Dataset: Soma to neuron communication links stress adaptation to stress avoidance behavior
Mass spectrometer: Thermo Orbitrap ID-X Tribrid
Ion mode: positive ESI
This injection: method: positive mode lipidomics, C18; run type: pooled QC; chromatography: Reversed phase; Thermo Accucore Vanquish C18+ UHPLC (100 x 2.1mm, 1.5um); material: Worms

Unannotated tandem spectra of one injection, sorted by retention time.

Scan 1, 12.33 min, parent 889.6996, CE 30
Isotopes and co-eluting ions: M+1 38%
masses = [184.0732, 772.5882, 300.0151, 301.0145, 504.3394, 490.3322, 302.0109, 146.0611, 505.3494, 152.1419, 211.7994, 238.1673]
heights = [1.000, 0.098, 0.093, 0.091, 0.069, 0.061, 0.045, 0.041, 0.037, 0.035, 0.033, 0.031]

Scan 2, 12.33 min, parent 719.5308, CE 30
masses = [184.0732, 578.5185, 577.5146, 576.5049, 382.8305]
heights = [1.000, 0.706, 0.256, 0.221, 0.157]

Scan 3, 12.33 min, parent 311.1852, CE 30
masses = [62.6575, 60.8607, 100.8321, 79.0948]
heights = [1.000, 0.999, 0.918, 0.816]

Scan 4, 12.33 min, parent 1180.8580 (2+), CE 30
masses = [794.5702, 735.4982, 611.5032, 795.5674, 736.4971, 612.5062, 589.5214, 590.5264, 756.5730, 476.1229, 1121.7946, 534.4033, 244.9705]
heights = [1.000, 0.636, 0.580, 0.339, 0.225, 0.161, 0.160, 0.097, 0.083, 0.082, 0.078, 0.077, 0.071]

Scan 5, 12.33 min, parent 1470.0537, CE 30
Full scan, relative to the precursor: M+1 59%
masses = [613.5238, 575.5070, 184.0741, 550.2439, 230.7646, 190.0513]
heights = [1.000, 0.836, 0.757, 0.468, 0.401, 0.389]

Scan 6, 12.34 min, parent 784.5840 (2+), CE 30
masses = [184.0732, 784.5866, 185.0766, 795.5706, 612.5026]
heights = [1.000, 0.039, 0.027, 0.024, 0.023]

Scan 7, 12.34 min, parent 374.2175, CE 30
masses = [107.1763, 62.1389, 211.3782, 347.5865, 225.4023]
heights = [1.000, 0.974, 0.955, 0.931, 0.904]

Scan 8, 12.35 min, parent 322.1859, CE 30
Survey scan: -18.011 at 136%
masses = [278.8288, 180.7425, 65.3010]
heights = [1.000, 0.875, 0.773]

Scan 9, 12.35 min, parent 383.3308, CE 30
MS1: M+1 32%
masses = [383.3312, 107.9065, 94.2512, 54.1998, 52.8942, 82.5306]
heights = [1.000, 0.256, 0.243, 0.239, 0.224, 0.213]

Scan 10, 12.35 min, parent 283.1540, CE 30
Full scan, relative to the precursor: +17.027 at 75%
masses = [50.9745, 219.0196, 259.0146, 209.7760]
heights = [1.000, 0.884, 0.742, 0.730]

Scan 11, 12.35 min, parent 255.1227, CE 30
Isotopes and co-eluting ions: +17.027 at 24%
masses = [178.9333, 72.8891, 54.8783, 58.1792, 159.1734]
heights = [1.000, 0.984, 0.964, 0.941, 0.870]

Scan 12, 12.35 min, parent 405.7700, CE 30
masses = [50.1439, 104.5248, 90.8571, 80.5745, 220.9600, 321.2102, 98.6364, 94.6572, 85.1010, 190.4158]
heights = [1.000, 0.986, 0.968, 0.960, 0.954, 0.910, 0.885, 0.885, 0.837, 0.832]

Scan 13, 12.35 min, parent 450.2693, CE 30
masses = [91.9629, 223.7379, 158.6682, 73.5094, 158.7497]
heights = [1.000, 0.886, 0.862, 0.838, 0.833]

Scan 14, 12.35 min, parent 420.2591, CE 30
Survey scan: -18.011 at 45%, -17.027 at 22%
masses = [85.6017, 89.5053, 354.1815, 67.6946, 106.4891, 61.4180, 115.6082, 54.4981, 195.0669, 87.3928, 279.2332]
heights = [1.000, 0.979, 0.919, 0.918, 0.890, 0.880, 0.870, 0.866, 0.856, 0.829, 0.806]

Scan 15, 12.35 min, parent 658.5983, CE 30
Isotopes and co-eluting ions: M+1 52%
masses = [89.0595, 133.0850, 89.8756, 74.0617, 510.7750, 97.9363, 636.4223]
heights = [1.000, 0.769, 0.439, 0.390, 0.372, 0.352, 0.343]

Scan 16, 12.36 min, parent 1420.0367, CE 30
masses = [575.5044, 563.5008, 1236.4806, 171.2135, 617.6891, 427.1904]
heights = [1.000, 0.812, 0.724, 0.626, 0.608, 0.551]

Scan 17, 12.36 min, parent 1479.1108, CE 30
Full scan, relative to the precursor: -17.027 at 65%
masses = [184.0730, 185.0773, 387.0641, 780.5452]
heights = [1.000, 0.165, 0.144, 0.136]

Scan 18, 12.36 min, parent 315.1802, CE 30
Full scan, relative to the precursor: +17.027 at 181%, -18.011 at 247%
masses = [136.6920, 279.4974, 234.9873, 57.9244, 55.1954, 54.3055]
heights = [1.000, 0.958, 0.927, 0.874, 0.827, 0.814]

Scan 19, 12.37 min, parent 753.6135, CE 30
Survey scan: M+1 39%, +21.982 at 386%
masses = [184.0731, 613.5175, 86.0962]
heights = [1.000, 0.051, 0.028]

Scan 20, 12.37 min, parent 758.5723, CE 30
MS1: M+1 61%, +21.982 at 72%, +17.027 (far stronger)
masses = [184.0732, 589.5176, 349.9857, 738.0968]
heights = [1.000, 0.139, 0.074, 0.069]

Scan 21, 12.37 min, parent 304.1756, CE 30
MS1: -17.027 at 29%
masses = [127.0277, 198.7706, 260.7910, 195.8312, 58.0824]
heights = [1.000, 0.955, 0.898, 0.876, 0.831]

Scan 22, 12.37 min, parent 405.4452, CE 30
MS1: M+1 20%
masses = [97.1012, 57.0697, 111.1162, 83.0851, 171.1893, 57.9668, 143.8188, 276.9050, 69.0697]
heights = [1.000, 0.768, 0.748, 0.578, 0.577, 0.556, 0.545, 0.542, 0.488]

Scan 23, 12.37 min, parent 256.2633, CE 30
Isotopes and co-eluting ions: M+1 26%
masses = [256.2623, 106.9852, 140.8570, 65.2009]
heights = [1.000, 0.207, 0.200, 0.198]

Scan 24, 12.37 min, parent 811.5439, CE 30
masses = [184.0732, 185.0767, 86.0965, 162.9554]
heights = [1.000, 0.095, 0.043, 0.030]

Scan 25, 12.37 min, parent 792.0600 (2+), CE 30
masses = [504.3469, 490.3319, 810.5285, 589.5237, 505.3480, 311.1909, 184.0740, 751.4514, 657.9372, 1338.8441, 362.4792, 935.5269, 231.2320, 494.5541, 464.1995, 488.6813]
heights = [1.000, 0.702, 0.381, 0.264, 0.256, 0.189, 0.178, 0.167, 0.164, 0.158, 0.143, 0.141, 0.140, 0.137, 0.136, 0.132]

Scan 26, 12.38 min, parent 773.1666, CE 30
masses = [184.0734, 185.0766, 86.0963]
heights = [1.000, 0.046, 0.029]

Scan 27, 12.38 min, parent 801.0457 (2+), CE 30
masses = [184.0732, 185.0760, 504.3444, 490.3292, 186.0786, 505.3488, 184.0524, 829.5056, 509.2281, 176.8239]
heights = [1.000, 0.226, 0.183, 0.119, 0.098, 0.063, 0.052, 0.042, 0.028, 0.024]

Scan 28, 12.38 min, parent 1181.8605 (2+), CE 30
masses = [795.5773, 794.5678, 736.4983, 735.4992, 611.5007, 796.5748, 612.5042, 446.5678, 184.0744, 613.5084, 596.1058, 237.0881]
heights = [1.000, 0.766, 0.684, 0.571, 0.559, 0.459, 0.346, 0.271, 0.249, 0.210, 0.204, 0.204]

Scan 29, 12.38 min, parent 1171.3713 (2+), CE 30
masses = [184.0733, 795.5669, 794.5607, 504.3409, 490.3326, 735.4901, 796.5708, 736.4979, 773.5953, 228.0536, 917.3525, 2273.1636, 612.5053, 655.0315]
heights = [1.000, 0.202, 0.149, 0.146, 0.132, 0.132, 0.109, 0.106, 0.099, 0.093, 0.089, 0.081, 0.079, 0.075]

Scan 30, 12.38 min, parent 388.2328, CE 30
masses = [325.6573, 262.0817, 116.1192, 55.0855]
heights = [1.000, 0.914, 0.889, 0.883]

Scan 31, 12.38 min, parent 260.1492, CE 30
masses = [247.5227, 79.1133, 89.0857, 64.4531, 88.6800]
heights = [1.000, 0.921, 0.914, 0.889, 0.887]

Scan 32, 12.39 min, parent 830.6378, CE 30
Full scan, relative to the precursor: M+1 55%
masses = [184.0732, 772.5836]
heights = [1.000, 0.065]

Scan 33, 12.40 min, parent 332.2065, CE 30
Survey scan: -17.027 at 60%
masses = [181.3108, 111.6153, 256.8670, 97.5846, 53.6006, 92.3320]
heights = [1.000, 0.944, 0.826, 0.798, 0.786, 0.785]

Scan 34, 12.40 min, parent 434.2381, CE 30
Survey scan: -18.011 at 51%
masses = [271.6062, 192.3425, 317.2346, 55.0815, 160.4270, 181.5127]
heights = [1.000, 0.883, 0.858, 0.786, 0.771, 0.714]

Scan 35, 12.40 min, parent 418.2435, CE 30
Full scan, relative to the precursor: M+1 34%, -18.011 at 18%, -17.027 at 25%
masses = [187.9760, 81.0050, 59.0867, 97.0648]
heights = [1.000, 0.953, 0.925, 0.815]

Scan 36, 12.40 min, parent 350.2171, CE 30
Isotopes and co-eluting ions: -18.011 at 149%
masses = [303.2778, 160.0707, 249.9067, 79.9247]
heights = [1.000, 0.989, 0.929, 0.874]

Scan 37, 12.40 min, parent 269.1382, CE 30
masses = [211.5389, 232.7409, 200.7121, 61.8399, 52.3301, 197.1835, 190.9250, 63.4049, 62.6167]
heights = [1.000, 0.910, 0.888, 0.858, 0.817, 0.802, 0.771, 0.761, 0.745]

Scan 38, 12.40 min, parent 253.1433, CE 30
masses = [72.8206, 140.2252, 109.8949]
heights = [1.000, 0.934, 0.903]

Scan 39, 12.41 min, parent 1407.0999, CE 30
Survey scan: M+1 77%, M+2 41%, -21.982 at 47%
masses = [794.5718, 146.9823, 735.5023, 184.0734, 480.8317, 583.6175, 834.6135, 290.2934]
heights = [1.000, 0.836, 0.728, 0.590, 0.505, 0.485, 0.472, 0.429]

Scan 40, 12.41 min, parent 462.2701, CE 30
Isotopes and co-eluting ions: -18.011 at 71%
masses = [434.5152, 75.9738, 99.2557, 286.3732]
heights = [1.000, 0.848, 0.732, 0.696]

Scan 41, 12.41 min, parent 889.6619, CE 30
masses = [184.0732, 504.3480, 300.0141, 301.0147, 772.5894, 490.3295, 505.3493, 302.0132, 137.9802, 125.8314]
heights = [1.000, 0.124, 0.100, 0.095, 0.094, 0.062, 0.053, 0.044, 0.033, 0.030]

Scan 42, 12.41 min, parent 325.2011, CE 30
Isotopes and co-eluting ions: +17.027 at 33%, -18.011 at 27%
masses = [123.0806, 58.0532, 252.7225, 152.9278]
heights = [1.000, 0.784, 0.770, 0.705]

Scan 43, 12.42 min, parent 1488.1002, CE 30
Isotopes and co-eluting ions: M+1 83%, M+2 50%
masses = [184.0731, 772.5876]
heights = [1.000, 0.096]

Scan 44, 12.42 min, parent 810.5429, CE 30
masses = [184.0732, 86.0963, 162.9560]
heights = [1.000, 0.040, 0.021]

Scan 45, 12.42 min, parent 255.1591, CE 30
masses = [56.2854, 70.3583, 102.4516, 106.4753, 112.5734, 64.9064, 100.7129, 250.1139, 71.4997, 67.0639]
heights = [1.000, 0.962, 0.951, 0.950, 0.919, 0.913, 0.895, 0.877, 0.867, 0.834]

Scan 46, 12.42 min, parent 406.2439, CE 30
masses = [123.0803, 321.2058, 99.0804, 111.1164, 72.9984, 307.6729, 339.2239, 209.9141, 53.8940]
heights = [1.000, 0.972, 0.949, 0.913, 0.911, 0.877, 0.802, 0.780, 0.773]

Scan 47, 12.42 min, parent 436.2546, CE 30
masses = [149.0229, 96.9777, 100.2068, 268.0160]
heights = [1.000, 0.383, 0.383, 0.324]

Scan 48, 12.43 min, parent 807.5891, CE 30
masses = [184.0725, 146.9823, 591.5398, 639.5336, 290.0646, 528.3261]
heights = [1.000, 0.410, 0.316, 0.240, 0.185, 0.152]

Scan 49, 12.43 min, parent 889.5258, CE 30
masses = [184.0731, 504.3497, 772.5865, 300.0148, 301.0134, 490.3287, 184.0932, 425.2302, 264.1342, 680.3906, 123.9385, 355.4167, 124.9988, 139.9227, 295.9760]
heights = [1.000, 0.118, 0.111, 0.099, 0.074, 0.069, 0.060, 0.040, 0.037, 0.036, 0.035, 0.034, 0.034, 0.033, 0.033]

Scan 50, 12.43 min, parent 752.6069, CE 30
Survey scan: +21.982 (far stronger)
masses = [184.0730, 86.0961, 164.0086, 443.0390, 113.1041]
heights = [1.000, 0.032, 0.026, 0.022, 0.021]

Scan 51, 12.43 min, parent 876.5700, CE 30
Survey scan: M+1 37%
masses = [794.5721, 146.9818, 611.5035, 735.4969, 184.0729, 795.5777, 589.5203, 147.8317]
heights = [1.000, 0.966, 0.869, 0.846, 0.353, 0.236, 0.201, 0.178]

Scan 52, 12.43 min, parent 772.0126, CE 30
masses = [184.0733, 86.0962]
heights = [1.000, 0.024]

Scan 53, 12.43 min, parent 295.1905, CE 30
masses = [62.1045, 211.1831, 100.8815, 141.5053]
heights = [1.000, 0.991, 0.968, 0.965]

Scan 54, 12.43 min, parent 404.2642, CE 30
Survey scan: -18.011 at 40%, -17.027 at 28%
masses = [136.6511, 74.4611]
heights = [1.000, 0.975]

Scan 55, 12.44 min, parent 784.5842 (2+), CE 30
masses = [184.0731, 784.5864, 185.0764]
heights = [1.000, 0.047, 0.021]

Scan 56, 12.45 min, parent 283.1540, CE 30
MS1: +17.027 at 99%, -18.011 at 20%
masses = [209.0572, 174.8590, 67.8100, 126.4671, 60.6501, 154.8571]
heights = [1.000, 0.916, 0.869, 0.868, 0.862, 0.812]

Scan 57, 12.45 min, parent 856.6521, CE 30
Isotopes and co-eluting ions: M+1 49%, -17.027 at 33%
masses = [184.0730, 233.2612, 657.4587, 611.7453, 499.9571, 97.8923, 114.1013]
heights = [1.000, 0.097, 0.081, 0.077, 0.077, 0.075, 0.066]

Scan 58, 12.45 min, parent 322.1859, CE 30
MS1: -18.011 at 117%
masses = [138.6019, 89.6823, 126.6579, 278.7119, 116.2032]
heights = [1.000, 0.938, 0.886, 0.866, 0.863]

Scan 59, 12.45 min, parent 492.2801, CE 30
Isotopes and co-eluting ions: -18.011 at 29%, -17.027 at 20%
masses = [90.2549, 165.9575, 126.8662, 73.8511, 90.3938, 61.5294, 119.7244]
heights = [1.000, 0.999, 0.969, 0.969, 0.896, 0.862, 0.805]

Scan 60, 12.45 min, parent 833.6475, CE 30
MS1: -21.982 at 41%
masses = [184.0728, 146.9820, 650.5219, 774.5114, 185.0771, 367.2600, 108.1010, 619.2598]
heights = [1.000, 0.297, 0.251, 0.144, 0.117, 0.107, 0.096, 0.086]
